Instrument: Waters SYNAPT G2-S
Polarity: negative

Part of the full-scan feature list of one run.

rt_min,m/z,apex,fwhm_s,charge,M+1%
17.31,1059.444,5.0e2,90,-,-
17.36,1006.570,5.4e2,17,-,-
17.44,237.024,4.9e2,251,-,-
17.44,1059.455,4.6e2,52,-,-
17.44,477.152,4.2e2,145,-,-
17.49,878.351,5.1e2,26,-,-
17.54,988.566,6.4e2,20,-,-
17.54,295.120,6.0e2,376,-,-
17.54,431.029,5.1e2,168,-,-
17.54,93.001,5.0e2,258,-,-
17.54,356.030,4.2e2,104,-,-
17.59,1034.591,7.2e2,29,-,-
17.59,194.012,4.9e2,352,-,-
17.59,195.068,4.2e2,359,-,-
17.64,1060.599,5.0e2,26,1,57
17.64,1060.447,4.9e2,127,-,-
17.74,361.034,6.7e2,245,-,-
17.74,179.006,6.0e2,286,-,-
17.79,1062.613,7.3e2,20,-,-
17.79,129.929,5.0e2,203,-,-
17.84,136.842,5.9e2,221,-,-
17.84,1103.481,5.3e2,81,-,-
17.84,395.101,4.3e2,258,-,-
17.92,1101.477,9.1e2,98,-,-
17.97,349.077,4.3e2,361,-,-
18.02,269.114,5.8e2,367,-,-
18.02,1059.447,5.6e2,32,-,-
18.07,379.131,1.1e3,219,1,28
18.07,295.075,4.8e2,87,-,-
18.12,136.974,1.6e3,245,-,-
18.12,159.918,1.0e3,250,-,-
18.12,173.019,4.5e2,367,-,-
18.17,207.064,9.2e2,251,-,-
18.17,200.785,4.2e2,253,-,-
18.22,1102.479,8.6e2,101,-,-
18.22,120.985,4.6e2,385,-,-
18.27,116.879,6.4e2,338,-,-
18.27,344.010,5.3e2,309,-,-
18.27,506.962,5.2e2,194,-,-
18.27,441.141,4.5e2,324,-,-
18.32,263.069,8.9e2,194,-,-
18.32,295.070,4.4e2,26,-,-
18.40,118.881,6.3e2,183,-,-
18.40,142.929,4.3e2,261,-,-
18.45,219.023,5.4e2,242,-,-
18.45,508.962,5.1e2,197,-,-
18.66,397.082,5.6e2,178,-,-
18.66,285.103,4.7e2,253,-,-
18.71,170.882,6.8e2,241,-,-
18.71,788.688,5.1e2,189,-,-
18.71,292.841,4.4e2,159,-,-
18.76,242.088,1.6e3,358,-,-
18.81,307.045,6.4e2,387,-,-
18.81,267.048,4.9e2,373,-,-
18.89,138.956,3.0e3,367,1,8
18.89,134.846,1.2e3,248,-,-
18.89,264.064,1.0e3,367,-,-
18.89,950.328,6.2e2,148,-,-
18.89,296.782,5.0e2,152,-,-
18.94,510.961,4.2e2,139,-,-
18.99,180.925,5.8e2,251,-,-
19.04,164.835,7.9e2,107,-,-
19.04,414.918,4.5e2,134,-,-
19.09,212.833,4.5e2,156,-,-
19.19,200.867,8.5e2,93,-,-
19.19,158.835,7.9e2,165,-,-
19.19,228.820,6.1e2,113,-,-
19.24,204.866,2.2e3,101,-,-
19.24,162.834,1.9e3,119,-,-
19.24,202.866,1.6e3,75,-,-
19.24,201.867,1.6e3,98,-,-
19.24,159.836,1.3e3,116,-,-
19.24,231.847,9.7e2,232,-,-
19.24,206.867,8.1e2,110,-,-
19.29,238.844,1.8e3,168,-,-
19.29,198.869,1.5e3,87,-,-
19.29,160.834,1.4e3,116,-,-
19.29,203.867,1.2e3,66,-,-
19.29,102.919,1.2e3,174,-,-
19.29,161.834,8.3e2,122,-,-
19.29,374.770,6.6e2,168,-,-
19.29,333.014,6.1e2,261,-,-
19.29,240.841,5.6e2,46,-,-
19.29,101.896,5.0e2,373,-,-
19.29,308.804,4.8e2,116,-,-
19.29,353.013,4.2e2,373,-,-
19.37,248.869,9.2e3,20,1,5
19.37,112.944,8.2e3,248,-,-
19.37,316.833,5.2e3,20,1,7
19.37,180.907,3.8e3,23,-,-
19.37,384.795,2.8e3,20,-,-
19.37,452.757,2.0e3,20,-,-
19.37,520.721,1.6e3,20,-,-
19.37,306.807,1.4e3,136,-,-
19.37,588.683,8.1e2,23,-,-
19.37,332.801,7.2e2,17,-,-
19.37,604.650,6.7e2,14,-,-
19.37,510.696,6.5e2,35,-,-
19.37,442.733,5.9e2,96,-,-
19.37,536.689,5.4e2,17,-,-
19.37,656.648,5.1e2,14,-,-
19.37,264.838,4.7e2,26,-,-
19.42,310.817,1.0e3,17,-,-
19.42,226.883,9.1e2,17,-,-
19.42,378.780,8.8e2,17,-,-
19.42,156.955,8.0e2,29,-,-
19.42,292.879,6.1e2,26,-,-
19.42,468.726,6.0e2,17,-,-
19.42,400.763,5.4e2,17,-,-
19.42,446.743,4.9e2,12,-,-
19.47,242.855,1.7e3,23,-,-
19.47,114.947,8.2e2,21,-,-
19.47,172.968,5.4e2,18,-,-
19.47,254.825,4.6e2,15,-,-
19.47,362.809,4.3e2,17,-,-
19.52,130.936,4.5e2,18,-,-
19.52,160.917,4.3e2,24,-,-
19.57,1064.265,7.2e2,32,-,-
